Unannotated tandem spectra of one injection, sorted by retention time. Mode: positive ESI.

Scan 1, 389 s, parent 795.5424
m/z 795.5447:100.0 791.5651:7.1 778.9976:7.4 776.2148:7.8 775.5724:7.1 773.1661:7.8 749.6999:10.4 659.0479:8.3 630.1698:6.7 629.8854:8.1 618.3290:11.1 607.2323:6.9 606.8356:9.9 603.0414:6.9 597.9897:9.3 587.5789:8.8 576.1376:9.9 570.7584:9.7 527.0339:9.5 519.2227:7.9 503.1550:6.9 488.9210:7.8 451.1736:8.6 451.0427:7.4 449.9794:7.8 437.0767:9.9 403.0148:7.1 396.0849:16.1 341.0191:9.5 284.1846:8.1 263.0610:12.0 229.1297:11.5 212.0438:10.2 176.0605:9.0 164.9392:12.3 117.0929:10.2

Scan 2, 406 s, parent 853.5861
m/z 853.5880:100.0 850.6249:8.3 810.0463:8.8 794.0071:8.6 780.9424:9.0 767.7491:10.5 759.0709:9.6 725.0436:8.8 709.0264:10.3 708.3861:8.3 694.7330:12.4 688.4596:8.3 668.2571:11.1 651.2896:10.3 643.9188:11.3 574.8655:11.1 569.0938:10.9 562.9549:9.4 530.1887:9.2 519.3188:8.3 515.2632:8.3 497.1941:13.7 480.1572:7.9 473.1177:8.1 466.9632:12.9 428.2249:12.2 416.2280:13.3 313.1696:19.3 272.1702:9.2 213.0848:15.2 176.1453:10.7 175.1389:15.4 169.0162:14.6 138.0022:7.9 117.0953:10.5 86.0965:13.1

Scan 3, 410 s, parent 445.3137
m/z 445.3135:100.0 440.8041:4.9 419.1767:6.1 413.9994:9.7 387.2487:4.9 385.1703:14.0 353.2036:13.8 329.1780:11.7 313.1830:12.5 310.0352:7.8 294.9617:8.9 270.9608:12.1 265.0508:15.3 260.1190:7.6 226.8574:7.2 203.0375:15.5 194.1214:6.8 191.0454:12.5 184.9834:14.6 175.1543:10.4 175.0280:16.7 174.0484:7.2 159.0316:9.7 140.1187:14.2 130.9984:8.7 125.0983:5.1 118.9263:15.0 102.0346:10.2

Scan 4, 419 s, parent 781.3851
m/z 695.3579:13.4 692.3509:22.4 690.3432:23.8 689.5020:13.4 689.3418:100.0 685.4260:14.8 636.5839:15.1 555.2311:12.2 546.1066:12.2 543.1050:12.2 538.2499:12.2 537.2222:19.8 525.2301:11.8 519.2126:15.5 413.2697:12.7 409.1639:24.9 397.0233:13.9 391.1687:22.4 331.0673:12.7 323.0717:12.0 312.1146:14.8 278.1548:13.4 275.1179:16.0 260.1524:12.7 259.1711:12.7 239.0937:14.8 189.1501:14.1 185.0106:13.2 177.1014:15.3 171.1408:28.5 154.1290:11.8 153.0548:16.0 132.0997:65.4 130.0560:15.3 87.0972:13.4 86.0964:16.2

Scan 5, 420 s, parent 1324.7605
m/z 1307.9069:4.8 1225.1510:5.9 1177.0370:5.0 1159.1074:4.4 1151.9984:3.9 1142.1819:4.5 1135.1384:5.3 1110.9163:3.9 1037.9846:6.4 1037.3571:6.0 1006.9716:4.1 787.2758:4.4 719.3048:8.3 696.3518:4.0 695.3712:4.4 679.3554:5.9 676.3876:10.6 675.3834:8.9 674.3775:35.5 674.2820:7.9 674.2355:5.6 673.3773:100.0 672.1724:4.7 669.4230:3.7 657.6148:3.5 653.4209:4.4 578.1436:5.1 545.3403:3.9 511.0248:4.6 479.0201:3.6 417.1768:3.7 361.2858:6.4 359.2758:8.5 209.0153:6.5 190.1536:5.9 136.0287:7.7

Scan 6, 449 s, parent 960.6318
m/z 865.5005:2.5 841.0771:2.4 530.3672:2.1 529.3696:2.6 528.3221:18.1 527.3203:19.7 527.1993:2.2 525.1017:2.5 457.2958:2.6 456.2994:17.5 455.4053:2.7 455.2981:100.0 455.1711:2.5 454.9107:2.8 454.4444:2.4 453.4194:3.2 453.2973:2.2 452.2836:2.9 447.2393:2.9 426.1334:2.7 415.3038:2.6 379.1709:2.6 314.7758:2.7 267.1658:2.2 178.8892:2.7 176.0609:2.6 115.0244:2.9

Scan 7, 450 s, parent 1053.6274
m/z 837.3560:5.0 749.7712:6.1 642.2291:3.7 617.7068:3.8 616.5907:4.2 574.0119:3.6 566.2795:4.6 565.2771:5.3 563.2889:5.2 554.6459:4.2 551.3041:12.5 550.4166:4.4 550.3038:29.8 549.9880:3.7 549.4288:5.4 549.2984:100.0 549.1631:5.8 545.2709:3.7 543.3925:7.6 543.2880:3.9 541.0687:4.5 535.2259:5.2 528.3148:3.8 527.9201:4.7 527.3245:4.3 513.8015:5.9 495.0636:4.3 461.1343:5.2 455.4360:4.5 455.2896:3.7 438.2373:4.7 410.1823:3.6 390.1926:4.7 379.1612:13.1 378.2111:4.0 238.9463:7.3

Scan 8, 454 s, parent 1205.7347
m/z 1136.0562:6.9 1118.3894:8.3 1020.4084:7.5 1005.3005:7.5 964.2915:8.3 757.3506:10.2 723.3679:11.8 718.3934:7.8 708.3319:7.8 703.4117:15.9 702.6400:6.8 702.4081:34.3 701.4062:100.0 701.2179:6.9 701.1442:10.1 550.5007:9.0 546.2738:9.5 529.2498:7.3 528.3950:10.1 528.3219:48.7 527.4130:8.5 527.3193:43.2 513.0175:7.5 505.3380:9.5 502.2949:8.1 481.0062:9.2 479.3943:10.4 456.2932:13.5 388.3098:7.5 387.3134:14.4 358.1451:8.5 294.1260:8.1 293.1143:6.9 222.8898:8.0 172.1418:9.9 171.1391:8.0

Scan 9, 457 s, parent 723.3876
m/z 723.3872:40.0 701.0284:9.4 685.4243:13.0 579.5186:17.4 578.5883:11.1 578.5131:14.9 577.5416:10.5 577.4927:10.3 554.3367:12.8 554.2740:27.2 553.3641:9.4 553.2548:25.0 551.1726:11.1 537.5138:13.8 529.1675:10.9 527.2459:11.5 526.2320:46.9 525.2263:100.0 493.3840:11.3 485.9060:12.0 384.9326:9.9 350.9136:9.9 333.1068:9.0 315.1034:9.4 296.3531:13.8 283.1234:12.6 281.3233:11.7 263.0031:10.5 251.0484:13.0 233.1129:12.4 215.1089:10.1 169.1555:9.0 149.1354:11.5 145.8832:12.0 140.0694:9.4 114.1347:12.6

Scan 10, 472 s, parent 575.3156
m/z 575.3187:12.3 573.2501:6.6 515.2535:3.7 397.1779:4.6 384.2350:4.8 382.1802:4.9 381.1728:7.9 380.1730:15.1 379.2275:6.7 379.1690:100.0 379.0930:3.7 378.9034:6.0 378.8763:4.5 355.3367:3.8 351.2378:4.4 347.0960:4.7 317.1996:6.4 276.7013:4.3 243.1747:5.0 241.1145:4.3 234.1116:3.7 233.1464:4.0 233.1125:13.5 205.0851:5.5 191.0264:4.6 182.1234:3.5 176.0580:5.5 156.9579:4.4 151.0057:4.4 149.0177:9.5 129.1056:5.1 124.0866:5.0 119.0153:3.9 116.9618:5.4 113.0605:5.5 104.9907:4.5

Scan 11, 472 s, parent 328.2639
m/z 328.2619:100.0 326.2507:19.0 283.1396:5.5 270.1828:5.3 256.1716:6.2 254.0886:6.7 235.0992:5.4 231.1323:5.9 228.1469:5.6 215.1614:5.1 212.1453:5.3 203.0660:7.1 200.1193:5.1 197.0909:9.4 191.0209:7.4 187.1012:6.8 186.2240:6.2 186.0938:13.2 185.0762:8.8 184.1113:13.5 184.0713:10.4 174.0839:6.3 173.0765:11.6 172.0746:32.2 171.1730:5.3 161.0702:5.1 160.0739:5.2 159.0658:32.7 149.0092:5.4 148.0861:5.3 139.0033:7.0 131.0827:12.7 121.1042:5.1 121.0151:7.1 73.9418:6.3 52.0712:8.2

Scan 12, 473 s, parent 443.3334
m/z 443.3315:100.0 441.2847:3.6 441.1051:8.3 401.6713:4.9 401.2690:5.5 399.2407:6.7 343.2365:5.6 341.1955:7.3 328.2701:7.3 254.1841:6.0 253.1844:24.2 251.1565:7.9 241.9455:4.9 230.1601:8.2 164.8347:6.2 157.0799:8.3 145.0705:9.3 128.0619:5.7 109.1029:8.6 95.0849:10.8 95.0519:10.5

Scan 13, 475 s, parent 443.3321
m/z 443.3336:100.0 439.6945:8.3 405.2486:11.9 404.2447:8.5 399.2561:12.5 385.2093:8.5 382.2692:12.3 373.1592:8.9 364.0036:9.6 334.6721:15.2 318.9293:9.8 312.1916:10.5 311.2194:13.2 301.1081:9.2 262.0623:12.5 253.1749:23.9 239.1457:10.7 234.1133:24.4 233.1492:8.3 233.1061:35.4 227.0969:9.6 220.9321:11.9 215.1291:13.2 202.1037:11.4 200.0656:8.1 181.0623:15.7 178.0841:14.1 166.9751:13.6 161.0182:10.1 149.0600:14.8 140.0692:11.6 123.0743:11.6 105.0668:14.5 98.1013:12.8 91.0538:13.9 81.0716:13.9

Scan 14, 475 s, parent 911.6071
m/z 909.5959:9.7 909.2692:7.1 830.4031:8.1 821.4565:6.9 817.0581:7.1 795.3052:8.9 774.0117:9.5 762.4684:7.1 690.7182:7.6 686.9616:7.9 603.1387:7.1 589.2326:9.0 584.1671:8.9 575.3503:8.7 555.5117:6.8 555.3379:13.2 554.4193:7.9 554.3351:39.8 553.4409:8.4 553.4012:16.0 553.3319:100.0 550.2485:9.7 506.2049:9.8 489.2549:6.9 464.8252:9.2 461.2106:7.6 441.2758:9.4 417.1440:9.2 408.2354:7.4 381.2611:7.1 369.2907:10.3 340.2044:7.3 326.0511:13.5 312.0230:6.9 243.2829:11.1 215.1728:10.0

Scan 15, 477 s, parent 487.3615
m/z 487.3606:100.0 485.3331:4.8 485.1317:7.8 467.7971:4.3 441.2937:5.2 441.1518:6.7 435.1888:8.4 430.0616:4.6 417.5107:6.9 355.3485:8.7 355.0151:6.1 350.3262:6.0 344.4130:4.6 341.2952:7.8 340.7189:8.8 331.2174:7.2 326.1418:4.0 321.1743:7.0 315.1358:8.7 312.2978:4.2 308.8960:4.9 304.1453:7.9 301.1469:9.0 266.9579:7.6 263.1197:11.5 245.1082:9.1 234.1208:10.6 233.1096:7.2 227.0946:17.3 204.1385:9.0 194.9426:7.6 162.0470:7.8 154.1169:7.0 132.1046:7.3 115.9708:6.1 112.0842:7.2

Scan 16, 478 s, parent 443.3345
m/z 443.3307:100.0 441.3275:10.9 425.3669:6.6 424.3752:7.8 391.3252:9.6 369.0590:7.0 363.6939:6.4 360.3239:9.7 352.2154:8.4 340.8769:10.1 335.1460:14.0 311.2906:12.5 305.0059:12.9 294.9081:12.1 293.2104:7.2 284.2693:9.0 284.1118:6.8 283.2680:13.1 267.1693:12.5 254.1874:7.0 253.1859:9.2 233.1302:14.0 233.1102:21.3 232.0525:6.2 225.1278:12.9 221.1516:6.4 215.7922:8.0 202.1101:9.7 195.1204:7.2 181.1352:11.7 176.9537:7.6 169.9869:6.4 135.1102:8.0 117.0718:8.6 109.0886:6.6 105.0672:10.3

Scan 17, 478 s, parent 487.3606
m/z 487.3609:100.0 485.2950:5.6 478.1255:5.2 450.2085:9.1 415.2413:13.7 405.3660:6.9 404.2461:7.0 397.2858:6.5 351.1902:7.2 351.0039:9.3 343.2226:4.8 306.9671:10.9 300.9298:8.7 298.1155:6.3 286.0854:9.6 273.1585:12.1 252.8043:6.1 241.0317:10.6 233.1075:12.4 227.1012:8.9 185.0110:10.4 164.9142:8.7 163.0482:8.9 160.1296:7.2 125.0676:9.1 123.9585:10.0 121.1001:10.4

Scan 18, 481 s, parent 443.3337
m/z 443.3345:100.0 441.2260:5.2 425.2140:7.8 421.1614:9.3 406.9755:5.7 399.2302:7.4 370.1855:6.4 357.1826:6.2 345.2133:8.6 332.1496:10.6 310.9742:4.0 301.2153:7.1 282.9428:6.1 253.1767:8.3 238.0988:9.9 234.1065:5.7 214.9741:4.3 204.7862:4.0 184.9781:10.0 177.0485:9.0 173.1318:6.9 161.1344:9.5 141.9555:6.1 140.0670:8.0

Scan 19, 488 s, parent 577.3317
m/z 577.3306:8.4 575.4276:3.8 429.2485:3.2 424.9021:2.8 409.1958:2.9 408.3839:4.1 408.2076:7.8 407.2011:29.4 380.1719:22.2 379.2252:4.5 379.1684:100.0 378.7945:3.8 377.0979:3.6 364.4132:3.2 344.2201:2.9 338.3771:4.0 282.2708:3.5 275.1422:3.0 273.0031:2.7 261.1444:6.9 250.1144:2.7 249.1344:2.9 248.0500:3.0 243.1650:3.4 243.1402:3.3 239.9699:2.7 234.1154:4.3 233.1127:12.0 215.0999:9.3 207.1168:2.9 149.0199:6.5 135.1466:3.0 135.0057:4.4 116.9896:3.2 104.9927:6.5 102.0928:4.0

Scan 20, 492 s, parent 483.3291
m/z 483.3265:100.0 481.3077:10.6 467.7495:11.6 437.1897:10.6 427.0284:7.8 366.3216:13.5 333.8152:11.4 302.9052:10.8 300.0679:8.5 299.0598:7.8 296.2201:13.5 296.1824:7.6 295.1873:15.9 295.1638:15.2 292.9344:9.1 289.1767:9.7 281.0537:11.2 279.9550:9.5 268.1642:8.7 267.1570:22.0 255.1674:10.8 247.1341:10.6 245.1101:7.6 239.1624:12.3 227.0165:12.7 225.0440:17.5 222.9079:10.2 213.0412:8.0 211.1622:9.3 200.1336:7.6 183.0126:8.9 145.0850:9.3 135.0014:10.8 130.0697:8.7 118.0761:11.2 98.9718:9.9

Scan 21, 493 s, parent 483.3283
m/z 483.3278:100.0 481.8002:8.0 481.2694:12.2 480.3744:10.2 480.1478:11.7 443.2621:8.4 423.2161:9.8 387.7774:9.8 361.8075:10.2 357.0738:11.7 345.1949:10.2 298.0324:7.5 297.1956:9.8 295.2455:9.5 295.1867:30.6 286.9900:6.4 282.0775:17.7 275.1163:5.1 268.1559:7.1 267.1515:23.3 251.7396:8.0 239.1645:9.8 227.9037:6.0 227.0552:11.1 223.0709:5.8 222.1811:7.3 221.0920:8.0 211.1383:16.0 176.0633:8.6 175.0828:13.5 110.0977:12.2

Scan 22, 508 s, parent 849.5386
m/z 832.5718:8.2 808.0021:10.2 780.5422:9.2 768.6140:8.6 764.5575:9.8 742.0136:8.2 736.4412:8.8 734.4734:9.0 644.3777:11.4 635.0058:11.6 608.3998:9.8 549.4946:15.5 523.4175:9.4 521.2621:17.1 519.2581:100.0 518.8115:10.4 486.9546:8.2 485.1490:10.4 481.0418:8.8 465.3535:8.4 448.4171:8.0 443.2333:10.0 431.1422:8.2 399.0148:10.4 394.3294:8.8 379.2909:12.0 353.3164:9.2 353.2615:13.5 348.9581:9.6 301.1985:12.7 238.9281:8.8 238.2341:10.6 236.9992:10.0 189.1190:10.0 177.1096:10.0 162.9948:9.0

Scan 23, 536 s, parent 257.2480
m/z 229.9069:9.3 214.0898:14.5 202.0843:9.7 200.1065:14.9 189.0779:20.6 188.0924:10.4 188.0668:26.0 186.9436:7.9 186.1020:11.8 186.0550:36.2 176.8661:5.2 176.0685:10.9 175.0625:100.0 174.0538:12.7 160.0211:7.0 159.0669:11.8 147.0668:39.4 146.0601:15.6 144.0475:15.8 118.0695:17.0 117.0909:13.1 115.0498:8.1 109.9997:11.1 106.0760:10.9 98.0109:7.5 77.0368:13.8

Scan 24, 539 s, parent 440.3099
m/z 440.3109:100.0 437.3556:5.1 417.2745:9.9 397.3008:9.5 387.2296:7.0 382.9657:10.4 382.3280:8.8 357.2730:9.5 353.2302:6.9 341.3058:7.6 326.2419:6.5 317.2669:6.9 311.2198:9.5 285.8091:12.0 278.0786:9.2 259.0720:5.5 230.2476:7.6 192.0058:13.4 183.9954:6.2 178.9981:6.9 176.9824:6.0 176.0659:8.1 168.0791:13.2 165.1283:6.2 159.9985:8.5 153.9933:6.9 97.0665:10.2

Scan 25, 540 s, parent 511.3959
m/z 511.3982:100.0 509.3280:13.4 509.2517:11.2 506.1119:13.6 502.4958:8.1 493.2653:8.4 486.5771:10.5 420.1710:8.1 399.2818:34.1 388.9293:7.6 381.1396:7.2 375.2364:7.2 368.1577:11.7 339.2121:17.7 338.4144:16.2 332.0956:10.5 301.2155:15.0 296.9046:10.3 274.2631:9.1 258.2632:12.4 257.2674:14.8 256.2863:11.2 239.2384:9.8 235.1694:16.7 233.1647:9.1 210.1667:11.2 197.1161:12.6 186.8893:10.5 185.1676:15.7 184.8864:11.7 151.1597:8.4 140.0695:14.8 137.1021:10.5 133.0865:16.0 131.0873:10.5 89.0618:9.3

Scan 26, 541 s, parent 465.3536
m/z 465.3546:100.0 463.4040:4.4 462.6511:4.1 462.5399:3.8 439.1701:3.0 362.3183:5.0 355.0408:5.2 354.2409:4.9 353.2335:11.8 345.7604:6.5 337.3436:9.3 311.3496:4.9 311.3180:8.9 289.1494:5.2 244.8174:6.2 216.1541:4.3 198.9680:5.7 184.9323:5.6 184.8944:5.8 171.9959:4.6 153.0893:6.5 140.0644:4.6 129.0266:7.1

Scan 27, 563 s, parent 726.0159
m/z 690.9807:5.2 690.2858:4.8 689.4575:4.8 687.4379:27.3 686.4385:54.2 685.4355:100.0 685.3317:5.8 685.2800:7.0 681.1708:5.7 664.4656:5.6 591.4893:4.8 589.5389:5.1 589.4773:5.2 524.8099:9.5 474.3548:5.3 455.9116:5.9 426.8352:4.7 424.7072:5.8 397.1306:5.6 386.7409:6.8 378.2770:4.9 341.3316:6.1 319.2139:4.9 254.1521:5.9 244.1585:5.6 226.9536:5.3 215.1455:13.8 208.1341:4.6 199.1308:5.9 186.1306:6.8 175.1306:10.1 168.9902:4.8 166.0954:5.7 146.9827:5.2 146.8574:6.2 117.0860:7.1

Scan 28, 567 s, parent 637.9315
m/z 635.1359:43.9 630.4901:37.4 593.6041:44.7 537.2333:44.7 534.3160:47.1 493.3493:43.1 478.3074:43.1 449.9885:43.1 447.7142:43.9 437.8206:42.3 423.3678:48.8 386.7840:47.1 360.2063:48.8 347.8114:53.7 346.2302:43.1 341.1921:39.8 319.2033:56.9 316.1916:54.5 312.9337:37.4 310.9921:48.0 296.2337:43.1 282.8194:43.9 261.1667:82.9 258.1770:54.5 229.1601:56.9 216.9235:42.3 203.1272:52.8 200.1223:49.6 182.0591:61.0 180.9129:40.6 175.1256:40.6 151.8057:45.5 145.0864:100.0 117.0931:43.9 88.0479:46.3 87.0440:64.2

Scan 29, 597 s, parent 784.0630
m/z 784.0547:50.3 781.5123:49.0 780.5173:62.7 757.6858:35.3 663.4494:38.6 646.3879:43.8 615.7132:41.2 607.4001:39.2 545.3691:41.2 545.2809:34.0 508.5974:41.2 486.9153:39.2 408.2325:35.9 400.7331:38.6 371.2502:34.0 354.8952:35.3 316.7151:35.9 310.8380:34.6 302.2103:74.5 299.7341:43.8 292.2170:37.9 285.1445:34.0 284.8189:35.3 274.1975:34.0 273.1828:39.2 244.2165:50.3 233.2135:37.3 217.1111:41.8 215.1415:84.3 203.1315:35.9 186.1231:94.8 176.1352:39.9 175.1322:84.3 157.1026:33.3 153.0944:50.3 117.0911:100.0

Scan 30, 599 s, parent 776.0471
m/z 773.6979:24.0 773.5913:43.8 772.0079:20.5 755.6292:17.8 743.5195:25.3 720.5110:18.2 715.5623:18.2 503.3117:22.6 468.0331:29.8 451.7149:17.5 408.3205:21.6 390.2463:24.7 372.3386:17.5 326.8060:18.5 302.2032:17.1 302.1202:20.5 287.8563:20.5 247.1213:24.7 244.1712:22.3 241.9890:17.1 233.1718:29.4 229.1420:24.3 227.0854:22.9 217.1754:20.5 215.1441:22.6 214.1393:22.3 191.9040:18.5 186.1279:22.6 175.1305:100.0 157.0982:45.6 157.0800:22.3 131.1625:18.5 118.0912:20.2 117.0910:70.2 115.0733:21.6 87.0435:19.2

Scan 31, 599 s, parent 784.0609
m/z 780.4848:37.0 709.8042:47.5 613.3177:44.4 576.6443:36.4 483.3813:35.2 475.2861:33.3 431.8357:45.1 420.2484:40.1 413.2723:34.0 409.2650:44.4 407.2928:34.6 389.2609:34.6 367.2695:34.6 320.2341:41.4 302.2101:84.6 270.7191:39.5 235.1481:39.5 233.1749:74.1 229.1420:37.0 215.1487:45.1 215.0566:43.8 214.1393:49.4 208.9868:40.1 200.1560:30.9 200.1194:42.0 197.1133:44.4 194.9971:43.8 194.0552:34.0 186.1255:77.8 186.0776:47.5 175.1302:38.9 157.0996:48.1 155.1055:36.4 145.0897:45.1 124.0867:43.2 117.0903:100.0

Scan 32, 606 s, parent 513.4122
m/z 513.4100:100.0 511.3974:19.7 510.8985:6.9 500.4694:7.6 475.9398:10.4 469.3663:8.0 469.3147:7.6 451.7900:10.2 450.4431:9.7 428.8162:8.2 414.2784:11.4 408.8380:11.9 390.4826:8.0 382.3313:11.7 381.8106:8.9 378.3072:12.1 369.1035:11.2 363.7874:16.8 361.1305:10.2 356.0598:7.3 355.8160:10.4 346.9955:11.0 338.9625:10.6 337.1240:12.5 336.8102:8.0 329.2392:13.6 325.8199:9.7 313.1652:8.4 307.1854:8.6 284.9020:8.4 256.2603:7.6 187.8658:9.1 184.8890:12.3 175.0332:11.7 148.9362:16.4 90.9741:6.9

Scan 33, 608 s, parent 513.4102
m/z 513.4099:100.0 511.5690:5.9 510.8769:10.9 510.4052:6.7 487.3140:7.1 480.1523:8.1 475.7455:7.5 473.3031:6.1 471.2942:6.8 470.3366:6.7 469.3134:7.8 448.3241:6.7 408.7824:9.3 398.7762:7.4 381.8190:7.2 363.7879:9.1 315.2800:7.5 311.2935:5.8 283.2625:6.4 268.8513:6.9 257.2195:6.2 256.2607:6.1 254.2534:8.4 252.8796:6.7 227.1811:6.8 210.0542:6.8 192.0388:8.3 182.8968:6.8 182.0805:7.2 181.9517:9.7 176.0633:11.7 172.1315:8.5 159.0619:6.7 123.1164:6.9 121.1020:9.6 88.0759:12.0

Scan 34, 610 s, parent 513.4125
m/z 513.4109:100.0 492.4043:9.1 487.3576:8.9 482.3849:12.8 471.7818:7.8 471.0308:13.6 469.3109:8.5 469.0310:8.9 465.1985:7.9 453.7998:7.9 450.3212:10.1 444.3341:7.6 426.9580:7.4 421.2634:12.0 417.2662:11.0 413.2679:12.4 381.3140:10.3 369.3751:9.7 338.9702:9.9 336.8015:8.5 329.1205:9.7 321.3088:9.7 316.7924:8.5 285.3219:7.9 259.0943:11.6 230.7787:8.9 211.0955:12.4 208.9636:7.9 207.7899:11.4 184.8920:8.7 176.0632:7.9 161.0159:7.4 157.0799:11.2 146.8959:11.8 128.9497:11.8 109.0987:10.9

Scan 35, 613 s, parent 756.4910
m/z 756.4982:100.0 754.5124:25.0 754.0134:22.0 753.9629:13.4 753.0025:14.2 690.5100:14.4 601.5197:15.1 546.7248:12.1 544.8671:12.5 515.3110:11.2 475.2945:12.5 457.2791:19.4 430.3042:11.2 404.7330:14.7 389.3487:12.1 352.8861:11.0 347.2293:11.2 343.0193:11.4 341.2396:12.1 340.2488:13.8 315.1776:11.6 302.0198:14.7 287.6841:13.8 287.1873:21.1 261.1708:16.4 236.9010:14.2 229.1449:28.2 207.1343:13.8 207.1142:11.2 206.1398:15.7 203.1260:36.2 200.1194:39.9 184.0654:12.9 157.1178:12.5 145.0872:12.1 87.0424:12.5

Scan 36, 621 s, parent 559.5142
m/z 559.5164:100.0 557.5046:31.4 557.4397:21.4 556.3974:18.1 531.4238:20.5 522.3797:31.4 502.4324:20.5 457.2802:31.0 444.3461:20.5 402.2167:20.5 397.2961:20.0 388.1370:22.9 363.1733:36.2 344.7735:27.1 325.1614:32.9 295.2279:22.9 290.8415:20.9 287.1512:28.6 285.8255:29.5 270.2444:19.0 251.0395:22.9 249.0529:23.8 239.2287:18.6 235.0409:18.6 226.9530:24.3 220.9560:22.9 216.9201:22.9 203.1308:27.6 190.9189:16.7 168.0479:33.3 166.0925:30.0 165.1255:31.4 162.0541:34.3 161.0308:23.3 158.9764:25.2 140.9765:20.9

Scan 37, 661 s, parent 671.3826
m/z 671.3801:100.0 669.4249:24.2 628.5297:14.7 617.5192:15.0 600.0143:16.6 537.1962:11.4 491.2363:12.8 490.9323:11.4 478.1203:11.9 447.9286:13.3 424.9848:13.5 422.4723:12.8 397.0196:10.9 361.1387:12.6 335.9394:12.8 320.8391:14.0 317.9188:11.4 315.1954:12.1 312.2994:12.4 311.2900:28.7 286.8015:14.0 286.1824:16.6 283.2641:11.2 282.2798:15.2 265.1871:12.1 252.8733:15.4 244.0777:18.1 233.1035:14.0 225.0379:13.3 216.9353:13.1 184.8890:14.3 175.0350:14.7 170.9573:11.9 162.0594:13.8 161.0185:12.4 56.8962:15.9

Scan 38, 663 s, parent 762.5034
m/z 762.5001:31.0 760.5606:12.2 760.4791:100.0 759.3837:12.8 515.3178:13.8 481.8711:14.1 480.2360:18.8 446.7143:16.4 441.2357:26.6 441.1854:14.6 437.2068:13.5 423.2620:17.2 413.2123:12.5 403.1277:13.5 399.2455:12.8 327.2267:12.8 326.8820:13.0 325.0121:15.1 324.9010:17.7 314.2085:13.5 309.1093:14.6 284.6850:15.1 267.1693:17.2 261.1738:15.9 258.1550:14.6 234.8956:15.1 226.9749:14.8 222.9824:15.9 216.9256:13.5 206.1460:16.7 185.9921:17.4 175.0364:12.0 167.9800:15.6 157.1226:13.3 124.9365:19.5 117.0902:15.6

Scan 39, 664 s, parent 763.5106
m/z 763.5002:60.3 761.4924:53.1 760.8032:16.1 760.4927:100.0 760.3777:17.4 759.6083:16.1 720.9925:15.1 633.6247:15.7 601.3407:15.4 591.5532:16.7 530.3448:15.1 529.0546:15.1 495.5691:17.4 489.7668:15.1 413.0427:17.1 399.2376:26.6 377.9374:16.4 374.2557:16.7 362.9249:15.7 343.0237:16.4 336.2170:27.2 310.9960:19.3 294.9448:18.4 273.2144:22.3 273.1848:23.3 246.0449:21.0 239.2483:17.1 226.9531:19.0 206.1403:28.9 204.1302:15.7 197.1136:17.7 177.0621:18.7 157.1525:17.7 146.0950:18.4 117.0933:15.7 87.0436:22.0

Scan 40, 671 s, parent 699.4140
m/z 699.4144:100.0 683.4193:8.9 656.3163:8.5 649.4134:7.7 629.5272:8.0 590.9868:7.8 578.5220:7.7 565.0838:9.1 539.3318:10.2 484.2560:10.5 433.0636:9.7 430.9233:8.9 403.2270:10.4 365.1962:8.1 362.9251:9.3 356.0756:9.1 346.9963:7.5 340.0364:8.8 297.2850:11.0 287.1754:7.7 272.0586:7.7 270.9776:8.0 264.8474:10.2 258.1674:7.5 227.9760:7.8 226.9531:26.4 216.0607:8.5 203.1228:9.4 184.9729:8.9 182.0511:10.7 175.1234:9.3 158.9741:8.5 157.1000:9.6 115.0734:13.3 90.9724:9.7 87.0437:18.7

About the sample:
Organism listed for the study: Homo sapiens
Instrument: maXis
Preparation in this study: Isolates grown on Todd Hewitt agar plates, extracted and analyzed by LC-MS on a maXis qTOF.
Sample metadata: medium: Todd Hewitt agar; material: clinical isolate from cystic fibrosis patient
Dataset: CF Strains Todd Hewitt Agar
